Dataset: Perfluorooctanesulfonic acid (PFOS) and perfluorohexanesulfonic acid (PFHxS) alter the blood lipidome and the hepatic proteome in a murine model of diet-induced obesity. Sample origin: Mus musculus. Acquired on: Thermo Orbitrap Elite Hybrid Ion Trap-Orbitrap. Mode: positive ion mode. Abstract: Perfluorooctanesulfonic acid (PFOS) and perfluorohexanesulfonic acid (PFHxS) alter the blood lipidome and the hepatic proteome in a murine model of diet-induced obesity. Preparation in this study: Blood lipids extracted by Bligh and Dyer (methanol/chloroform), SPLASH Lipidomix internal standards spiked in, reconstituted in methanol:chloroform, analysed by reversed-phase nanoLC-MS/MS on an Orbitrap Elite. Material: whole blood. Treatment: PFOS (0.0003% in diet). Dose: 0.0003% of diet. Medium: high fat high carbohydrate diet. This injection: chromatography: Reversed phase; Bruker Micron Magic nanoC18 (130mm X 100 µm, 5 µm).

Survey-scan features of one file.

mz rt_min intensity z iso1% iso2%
612.164 49.71 1.1e5 1 39 26
876.198 49.71 1.0e5 1 45 -
382.044 49.78 4.8e4 - - -
417.039 49.78 3.8e4 - - -
445.120 49.85 7.0e6 1 43 25
475.003 49.85 1.9e5 1 32 -
418.995 49.85 1.7e5 1 27 21
401.984 49.85 9.5e4 - - -
449.114 49.85 8.4e4 1 22 -
463.146 49.85 4.1e4 - - -
467.102 49.91 2.3e6 1 34 18
359.028 49.91 1.5e6 1 19 13
489.056 49.91 8.3e5 1 28 19
531.408 49.91 3.0e5 - - -
418.033 49.91 7.2e4 - - -
623.040 49.98 3.9e4 1 50 35
563.074 50.04 2.6e5 1 40 27
557.151 50.04 7.5e4 1 40 24
549.022 50.04 7.2e4 1 42 28
537.535 50.04 5.7e4 1 35 -
565.566 50.04 5.7e4 2 47 -
931.205 50.04 5.6e4 1 70 51
577.126 50.11 3.1e6 1 48 27
963.250 50.11 2.4e6 1 95 80
593.158 50.11 2.2e6 1 48 29
929.224 50.11 1.9e6 1 80 66
815.213 50.11 1.5e6 1 71 52
615.139 50.11 1.4e6 1 42 23
1003.242 50.11 1.1e6 1 87 71
725.164 50.11 1.0e6 1 57 39
1111.287 50.11 6.0e5 1 108 100
924.268 50.11 5.3e5 1 80 65
832.239 50.11 4.9e5 1 75 54
1037.268 50.11 4.6e5 1 91 84
651.144 50.11 4.5e5 1 53 36
855.205 50.11 3.6e5 1 84 57
998.286 50.11 3.6e5 1 85 77
1185.305 50.11 3.4e5 1 116 -
799.181 50.11 1.9e5 1 73 48
837.194 50.11 1.8e5 1 66 50
